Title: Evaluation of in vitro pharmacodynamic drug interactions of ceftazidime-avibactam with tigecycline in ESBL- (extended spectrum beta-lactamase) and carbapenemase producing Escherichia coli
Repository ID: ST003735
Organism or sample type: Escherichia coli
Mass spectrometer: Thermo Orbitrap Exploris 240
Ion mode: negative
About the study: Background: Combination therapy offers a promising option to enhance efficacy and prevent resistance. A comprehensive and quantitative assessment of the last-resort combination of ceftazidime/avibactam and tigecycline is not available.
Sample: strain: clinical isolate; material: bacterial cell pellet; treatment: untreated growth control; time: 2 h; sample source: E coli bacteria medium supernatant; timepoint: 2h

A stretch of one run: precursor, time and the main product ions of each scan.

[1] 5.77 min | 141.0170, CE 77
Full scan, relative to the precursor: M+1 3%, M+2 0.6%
Dominant: 59.0139

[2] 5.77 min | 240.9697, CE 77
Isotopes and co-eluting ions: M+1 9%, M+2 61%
Minor: 67.9976; 156.1603 | Dominant: 59.0139

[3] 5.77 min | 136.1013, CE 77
Minor: 40.5850; 40.7635; 41.1731; 45.4380; 53.7095; 64.3268; 97.6019; 117.2132 | Dominant: 136.1006

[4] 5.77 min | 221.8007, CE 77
Minor: 101.9131; 221.7996 | Dominant: 61.9885; 123.9022

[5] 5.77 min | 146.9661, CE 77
Minor: 45.9936 | Dominant: 61.9885

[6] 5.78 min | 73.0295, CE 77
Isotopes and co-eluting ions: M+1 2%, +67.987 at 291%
Minor: 43.4282 | Dominant: 73.0296

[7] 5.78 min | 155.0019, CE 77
Dominant: 43.6541; 74.4377; 92.2011; 95.1596; 114.6798

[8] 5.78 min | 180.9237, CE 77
Minor: 152.9081 | Intermediate: 41.0144; 112.9224; 180.9243 | Dominant: 83.0253

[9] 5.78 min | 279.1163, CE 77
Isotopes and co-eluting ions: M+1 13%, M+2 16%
Intermediate: 53.7502; 59.1522; 71.0805; 122.4012; 122.4961; 138.2725; 164.0297; 264.5003 | Dominant: 137.1049

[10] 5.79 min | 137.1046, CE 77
Minor: 136.8632; 137.0685; 137.0762; 137.0831; 137.1273; 137.1318; 137.1482 | Dominant: 137.1047

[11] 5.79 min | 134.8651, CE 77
Minor: 134.8934 | Dominant: 134.8656

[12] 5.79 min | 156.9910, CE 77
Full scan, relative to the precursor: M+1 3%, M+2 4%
Intermediate: 112.9227 | Dominant: 59.0139

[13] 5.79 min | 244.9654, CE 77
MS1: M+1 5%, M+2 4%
Minor: 54.9030; 56.0378; 105.1115 | Dominant: 59.0139

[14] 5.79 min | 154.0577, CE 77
Minor: 45.6924; 58.1947; 59.7998; 60.6778; 68.0050 | Dominant: 47.9995

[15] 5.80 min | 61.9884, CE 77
Minor: 45.9935 | Dominant: 61.9885

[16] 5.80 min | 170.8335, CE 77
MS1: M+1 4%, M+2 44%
Minor: 42.3896; 43.8534; 68.3394; 87.6311; 104.5179; 141.1729; 142.2319; 151.2706 | Dominant: 170.8336

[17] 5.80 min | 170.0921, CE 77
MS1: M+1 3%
Minor: 88.0000 | Intermediate: 109.0760 | Dominant: 72.0093; 153.0656; 170.0922

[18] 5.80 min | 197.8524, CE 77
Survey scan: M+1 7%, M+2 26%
Minor: 125.0800; 132.9275; 169.9195 | Dominant: 61.9884

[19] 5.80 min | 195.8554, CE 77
Minor: 112.9185 | Dominant: 61.9884

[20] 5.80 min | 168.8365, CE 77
Intermediate: 47.4965; 52.2704; 55.1291; 63.0024; 110.2811 | Dominant: 168.8364

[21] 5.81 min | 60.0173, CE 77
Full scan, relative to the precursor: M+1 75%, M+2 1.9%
Dominant: 60.0173

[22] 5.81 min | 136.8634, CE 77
Minor: 46.0015 | Dominant: 136.8630

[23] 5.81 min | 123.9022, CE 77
Minor: 47.9768; 64.3265; 104.8092; 120.7346 | Dominant: 123.9023

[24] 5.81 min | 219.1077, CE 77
Minor: 59.9666; 87.0865 | Intermediate: 59.0140 | Dominant: 137.1046

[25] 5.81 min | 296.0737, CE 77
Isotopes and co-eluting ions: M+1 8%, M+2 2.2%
Intermediate: 55.6541; 114.2042; 170.7459 | Dominant: 61.9885

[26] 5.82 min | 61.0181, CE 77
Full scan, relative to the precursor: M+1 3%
Dominant: 61.0182

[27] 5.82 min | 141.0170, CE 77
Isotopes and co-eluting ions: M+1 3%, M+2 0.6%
Dominant: 59.0139

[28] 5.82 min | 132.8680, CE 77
Minor: 41.9078; 53.9567; 81.0551; 84.0953 | Dominant: 132.8681

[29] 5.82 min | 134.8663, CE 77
Dominant: 134.8656

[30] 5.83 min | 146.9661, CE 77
Minor: 45.9935 | Dominant: 61.9884

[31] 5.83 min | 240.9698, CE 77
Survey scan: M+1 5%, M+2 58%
Minor: 123.0185; 198.2392 | Dominant: 59.0139

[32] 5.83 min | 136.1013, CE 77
Minor: 62.1033; 63.9388 | Dominant: 136.1007

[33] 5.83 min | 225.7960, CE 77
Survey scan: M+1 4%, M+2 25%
Minor: 175.9543 | Intermediate: 123.9024; 127.8975; 225.7968 | Dominant: 125.9000

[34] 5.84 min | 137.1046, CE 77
Minor: 46.0016 | Dominant: 137.1047

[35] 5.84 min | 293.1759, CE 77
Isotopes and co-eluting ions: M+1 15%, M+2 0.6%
Minor: 71.0143; 220.1720; 236.0779; 281.9712 | Intermediate: 192.1161 | Dominant: 220.1467; 221.1547; 236.1056

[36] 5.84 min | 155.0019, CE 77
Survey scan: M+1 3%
Dominant: 45.4358; 85.6481; 104.7564; 153.2467

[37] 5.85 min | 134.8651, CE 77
Minor: 75.6828 | Dominant: 134.8656

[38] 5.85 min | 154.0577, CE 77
Minor: 62.9513; 75.6246; 78.3373; 127.2981; 129.9079 | Dominant: 47.9995

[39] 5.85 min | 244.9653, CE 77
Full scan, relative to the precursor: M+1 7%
Minor: 73.8965; 74.0103; 145.8042 | Intermediate: 69.3615 | Dominant: 59.0139

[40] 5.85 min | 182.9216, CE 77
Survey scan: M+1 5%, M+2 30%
Minor: 58.0879; 59.0139; 114.9204 | Intermediate: 182.9223 | Dominant: 83.0252
